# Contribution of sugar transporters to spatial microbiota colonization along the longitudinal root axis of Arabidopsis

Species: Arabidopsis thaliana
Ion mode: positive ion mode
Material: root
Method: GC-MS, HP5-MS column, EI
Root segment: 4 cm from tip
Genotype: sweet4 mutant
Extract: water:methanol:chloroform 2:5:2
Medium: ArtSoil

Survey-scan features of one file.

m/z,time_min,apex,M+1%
245.1,12.65,6.1e3,-
66.9,12.66,2.2e3,-
363.1,12.66,2.2e3,34
84.0,12.66,3.4e3,-
173.0,12.66,2.0e3,-
115.0,12.67,1.3e4,-
72.1,12.67,9.8e3,-
215.1,12.67,8.8e3,-
243.1,12.67,8.6e3,-
118.0,12.67,8.5e3,-
348.2,12.67,8.2e3,-
114.0,12.67,7.7e3,-
203.1,12.67,6.9e3,-
172.0,12.67,6.8e3,-
144.0,12.67,5.9e3,-
129.0,12.67,5.2e3,-
102.0,12.67,4.8e3,-
169.0,12.67,4.8e3,-
101.0,12.67,4.7e3,-
244.1,12.67,3.4e3,-
174.0,12.67,3.2e3,-
221.0,12.67,3.1e3,-
61.0,12.67,3.0e3,-
125.0,12.67,2.7e3,-
90.0,12.67,2.4e3,-
171.0,12.67,2.2e3,-
158.1,12.67,2.0e3,-
99.0,12.67,1.9e3,-
262.0,12.67,1.9e3,-
170.0,12.67,1.8e3,-
154.0,12.67,1.8e3,-
145.0,12.67,1.7e3,-
213.1,12.67,1.2e4,-
217.1,12.67,1.1e4,-
333.1,12.67,9.4e3,30
204.1,12.67,7.4e3,-
216.1,12.67,6.9e3,-
128.0,12.67,6.7e3,-
408.2,12.67,5.0e3,41
316.1,12.67,3.9e3,-
214.1,12.67,3.8e3,-
191.0,12.67,3.6e3,-
335.1,12.67,3.4e3,-
349.1,12.67,3.2e3,-
205.1,12.67,2.7e3,-
98.0,12.67,2.7e3,-
229.1,12.67,2.4e3,-
242.0,12.67,2.4e3,-
347.1,12.67,2.2e3,-
230.1,12.67,2.1e3,-
104.0,12.67,2.0e3,-
206.0,12.67,1.9e3,-
103.0,12.67,1.2e4,-
305.1,12.67,6.2e3,33
246.1,12.67,5.3e3,-
336.1,12.67,3.6e3,-
119.0,12.67,2.6e3,-
157.0,12.67,1.9e3,-
247.1,12.67,1.7e3,-
271.1,12.68,6.3e3,25
155.0,12.68,2.4e3,-
307.1,12.68,3.8e3,27
451.1,12.69,4.2e3,36
169.0,12.72,1.8e3,-
257.1,12.73,6.0e3,-
258.1,12.73,1.8e3,-
183.0,12.73,1.8e3,-
174.1,12.75,4.6e3,-
219.0,12.77,1.8e3,-
197.1,12.79,1.8e3,-
104.0,12.81,3.1e3,-
233.1,12.81,2.9e3,-
143.0,12.82,3.8e3,-
189.1,12.82,8.6e3,22
277.1,12.82,4.3e3,31
160.1,12.82,4.2e3,-
191.1,12.82,3.4e3,23
205.1,12.82,4.5e3,-
187.1,12.82,2.6e3,-
169.0,12.83,2.2e3,-
416.1,12.83,1.8e3,32
204.1,12.84,4.7e3,-
185.0,12.85,2.1e3,-
157.1,12.86,9.8e3,-
84.0,12.86,9.6e3,-
83.1,12.86,8.5e3,-
90.1,12.86,7.6e3,-
229.1,12.86,5.9e3,-
140.0,12.86,2.8e3,-
172.1,12.86,2.6e3,-
142.0,12.86,2.5e3,-
257.0,12.86,2.0e3,-
158.0,12.86,6.6e3,-
243.1,12.86,4.2e3,-
139.0,12.86,3.6e3,-
230.1,12.86,3.4e3,-
258.1,12.86,2.2e3,-
220.0,12.87,4.2e3,-
181.0,12.89,3.6e3,23
224.0,12.89,3.5e3,-
166.0,12.90,5.5e3,-
98.0,12.90,3.3e3,-
255.1,12.90,3.0e3,-
211.0,12.90,2.8e3,26
239.1,12.90,2.3e3,-
128.1,12.90,1.4e4,-
116.1,12.90,1.1e4,-
85.0,12.90,7.7e3,-
109.0,12.90,4.3e3,-
232.1,12.90,3.9e3,-
183.0,12.90,3.1e3,-
216.0,12.90,2.7e3,-
188.0,12.90,2.5e3,-
114.0,12.90,2.4e3,-
144.0,12.90,2.1e3,-
240.0,12.90,2.1e3,-
169.0,12.90,1.9e3,-
316.1,12.90,1.7e3,-
279.1,12.90,2.3e3,-
273.1,12.91,2.2e3,-
203.0,12.91,1.9e3,-
129.0,12.91,1.5e4,-
292.2,12.91,1.2e4,34
221.1,12.91,6.4e3,-
306.1,12.91,4.7e3,-
145.0,12.91,4.3e3,-
288.1,12.91,3.9e3,28
165.0,12.91,2.7e3,-
261.1,12.91,2.5e3,-
272.1,12.91,1.9e3,-
275.1,12.92,8.4e3,29
307.1,12.92,2.4e3,-
299.0,12.92,1.7e3,-
171.0,12.92,2.6e3,-
244.0,12.92,1.8e3,-
66.9,12.93,2.4e3,-
348.1,12.95,2.3e3,-
66.9,12.95,2.8e3,-
299.0,12.95,1.7e3,-
143.0,12.96,3.4e3,-
231.1,12.96,6.2e3,-
83.1,12.96,4.8e3,-
123.1,12.96,3.9e3,-
137.1,12.96,3.4e3,-
82.0,12.96,3.2e3,-
96.0,12.96,3.1e3,-
95.0,12.96,2.1e3,-
68.0,12.96,1.8e3,-
163.0,12.96,1.7e3,-
125.1,12.96,1.7e3,-
277.1,12.96,1.4e4,30
189.1,12.96,1.2e4,24
321.1,12.96,1.0e4,32
102.0,12.96,5.6e3,-
161.0,12.96,5.2e3,-
128.0,12.96,4.9e3,-
191.0,12.96,4.0e3,20
305.1,12.96,3.6e3,-
180.1,12.96,2.8e3,-
274.1,12.96,2.8e3,-
111.1,12.96,2.6e3,-
233.1,12.96,2.4e3,-
293.1,12.96,2.3e3,-
109.0,12.96,2.2e3,-
162.0,12.96,2.1e3,-
142.0,12.96,2.0e3,-
230.1,12.97,5.6e3,-
362.2,12.97,4.6e3,40
89.0,12.97,3.2e3,-
258.1,12.97,3.0e3,-
257.1,12.97,3.0e3,-
179.1,12.97,2.9e3,-
81.0,12.97,2.7e3,-
144.0,12.97,2.4e3,-
466.2,12.97,2.1e3,36
151.0,12.97,2.1e3,-
234.0,12.97,1.9e3,-
394.1,12.97,1.9e3,38
245.1,12.97,3.6e3,-
259.0,12.97,3.1e3,-
204.1,12.97,3.6e3,-
232.1,12.98,3.5e3,-
255.1,12.99,5.6e3,27
345.1,12.99,4.9e3,37
319.1,13.00,3.1e3,-
307.1,13.01,3.6e3,-
113.0,13.02,8.8e3,-
114.1,13.02,7.9e3,-
86.0,13.02,4.5e3,-
98.0,13.02,2.6e3,-
267.0,13.02,2.3e3,-
272.1,13.03,1.9e3,-
129.0,13.03,1.1e4,-
189.0,13.03,8.9e3,-
101.0,13.03,4.8e3,-
143.0,13.03,4.3e3,-
161.1,13.03,3.1e3,-
190.0,13.03,2.3e3,-
142.0,13.03,2.1e3,-
231.0,13.03,1.7e3,-
333.2,13.04,1.4e4,37
191.1,13.04,1.1e4,22
243.1,13.04,4.6e3,-
171.0,13.04,2.7e3,-
81.0,13.04,2.2e3,-
317.0,13.04,1.8e3,-
245.0,13.04,1.7e3,-
260.1,13.05,5.0e3,30
70.0,13.06,3.9e3,-
242.2,13.06,7.2e3,-
222.0,13.07,3.2e3,-
221.1,13.07,1.1e4,-
295.1,13.07,4.8e3,28
281.0,13.07,3.7e3,29
369.1,13.07,2.3e3,-
341.0,13.07,1.9e3,-
223.0,13.07,1.7e3,-
207.0,13.08,6.4e3,23
319.1,13.08,2.3e3,-
157.0,13.09,2.9e3,-
173.0,13.09,2.6e3,-
269.1,13.09,1.7e3,-
197.1,13.12,2.6e3,-
204.1,13.14,4.1e3,-
66.9,13.17,2.0e3,-
416.1,13.18,2.9e3,39
430.2,13.19,3.6e3,38
160.0,13.19,2.2e3,-
285.0,13.20,1.9e3,25
299.1,13.22,4.1e3,23
304.1,13.25,7.3e3,-
202.1,13.25,5.1e3,-
112.0,13.25,4.0e3,-
84.0,13.25,3.1e3,-
271.1,13.25,2.2e3,-
292.1,13.25,2.2e3,-
98.0,13.25,2.1e3,-
151.0,13.25,2.1e3,-
335.1,13.25,1.9e3,26
213.1,13.25,1.9e3,-
190.0,13.25,1.4e4,-
188.1,13.25,1.4e4,-
333.1,13.25,1.2e4,-
100.0,13.25,1.2e4,-
344.2,13.25,9.9e3,-
116.0,13.25,9.3e3,-
139.1,13.25,8.7e3,-
113.0,13.25,8.3e3,-
345.2,13.25,8.3e3,-
211.1,13.25,8.2e3,-
230.1,13.25,6.9e3,-
172.0,13.25,6.7e3,-
132.0,13.25,6.7e3,-
143.0,13.25,6.7e3,-
301.1,13.25,6.5e3,31
306.1,13.25,6.3e3,-
329.1,13.25,6.2e3,-
291.1,13.25,6.1e3,-
158.0,13.25,5.4e3,-
200.1,13.25,5.2e3,-
419.2,13.25,5.2e3,37
334.1,13.25,5.0e3,-
114.0,13.25,4.7e3,-
145.0,13.25,4.5e3,-
214.1,13.25,4.1e3,-
119.0,13.25,4.0e3,-
346.2,13.25,3.9e3,-
231.1,13.25,3.9e3,-
159.0,13.25,3.7e3,-
142.0,13.25,3.7e3,-
434.3,13.25,3.6e3,44
201.0,13.25,3.5e3,-
255.1,13.25,3.2e3,-
140.0,13.25,3.2e3,-
260.1,13.25,3.1e3,-
330.1,13.25,3.1e3,-
331.1,13.25,3.0e3,-
212.0,13.25,2.9e3,-
144.0,13.25,2.8e3,-
215.1,13.25,2.6e3,-
288.1,13.25,2.6e3,-
177.0,13.25,2.5e3,-
347.1,13.25,2.4e3,31
226.0,13.25,1.8e3,-
141.0,13.25,1.8e3,-
232.0,13.25,1.8e3,-
332.2,13.26,1.6e4,-
221.1,13.26,8.0e3,22
118.0,13.26,7.2e3,-
115.0,13.26,7.0e3,-
278.1,13.26,5.9e3,-
245.1,13.26,5.8e3,-
422.2,13.26,5.7e3,37
305.1,13.26,5.6e3,-
244.1,13.26,5.0e3,-
279.1,13.26,3.4e3,24
161.1,13.26,3.3e3,-
173.0,13.26,2.5e3,-
246.1,13.26,2.4e3,-
81.0,13.26,2.1e3,-
102.0,13.26,1.0e4,-
89.0,13.26,9.4e3,-
175.1,13.26,4.9e3,-
160.0,13.26,4.3e3,-
91.0,13.26,4.0e3,-
63.0,13.26,3.7e3,-
185.1,13.26,3.6e3,-
153.0,13.26,3.6e3,-
88.0,13.26,2.9e3,-
163.0,13.26,2.9e3,-
395.2,13.26,2.4e3,29
154.0,13.26,7.9e3,-
93.0,13.26,3.6e3,-
99.0,13.26,2.8e3,-
170.0,13.26,2.3e3,-
90.0,13.27,2.1e3,-
62.0,13.27,1.8e3,-
64.0,13.27,2.2e3,-
174.1,13.27,9.5e3,-
66.9,13.28,2.4e3,-
257.1,13.30,4.5e3,-
392.2,13.35,3.3e3,-
302.1,13.35,1.8e3,-
271.2,13.36,3.1e3,27
295.0,13.38,3.3e3,28
305.1,13.39,2.6e3,-
205.1,13.41,1.4e4,22
189.0,13.41,3.4e3,-
217.1,13.41,1.2e4,22
394.2,13.42,4.4e3,-
333.1,13.42,2.7e3,-
319.1,13.42,2.7e3,35
88.0,13.42,2.1e3,-
116.0,13.42,1.1e4,-
161.1,13.42,4.3e3,-
118.0,13.42,4.1e3,-
104.0,13.42,2.8e3,-
145.0,13.43,1.7e3,-
98.0,13.44,2.0e3,-
259.1,13.48,1.4e4,25
349.2,13.48,1.1e4,30
231.1,13.49,7.8e3,-
187.0,13.49,2.9e3,-
186.1,13.50,8.5e3,-
307.1,13.51,1.4e4,29
394.2,13.52,1.4e4,42
293.1,13.52,9.8e3,-
305.1,13.52,5.8e3,-
294.1,13.52,5.3e3,24
306.1,13.52,3.9e3,-
511.3,13.52,3.5e3,44
190.0,13.52,3.3e3,-
430.2,13.52,2.6e3,41
117.0,13.52,1.6e4,-
319.2,13.52,1.3e4,30
189.0,13.52,1.1e4,-
393.2,13.52,5.7e3,-
277.1,13.52,4.5e3,31
322.1,13.52,3.3e3,27
222.0,13.52,2.0e3,-
421.2,13.52,2.4e3,-
266.0,13.52,2.1e3,-
209.0,13.52,1.8e3,-
370.1,13.53,1.0e4,36
256.1,13.53,7.6e3,-
341.1,13.53,5.5e3,36
241.0,13.53,4.5e3,-
314.1,13.53,3.8e3,-
193.0,13.53,3.3e3,-
225.0,13.53,3.0e3,-
101.0,13.53,1.4e4,-
445.2,13.53,1.3e4,36
211.0,13.53,1.1e4,-
387.1,13.53,6.9e3,39
328.1,13.53,5.0e3,-
373.1,13.53,4.3e3,27
389.1,13.53,3.5e3,27
285.0,13.53,3.3e3,26
298.1,13.53,2.0e3,-
283.0,13.53,1.9e3,-
392.2,13.55,6.4e3,-
276.1,13.55,4.2e3,-
176.0,13.55,1.9e3,-
84.0,13.55,1.0e4,-
112.0,13.55,7.3e3,-
87.0,13.55,3.9e3,-
216.1,13.56,1.5e4,-
244.1,13.56,1.4e4,-
228.1,13.56,1.4e4,-
83.1,13.56,1.3e4,-
146.1,13.56,1.3e4,-
140.1,13.56,1.0e4,-
302.1,13.56,1.0e4,-
173.1,13.56,1.0e4,-
344.2,13.56,1.0e4,-
172.1,13.56,8.8e3,-
144.1,13.56,7.8e3,-
112.1,13.56,7.8e3,-
61.0,13.56,6.8e3,-
89.0,13.56,6.4e3,-
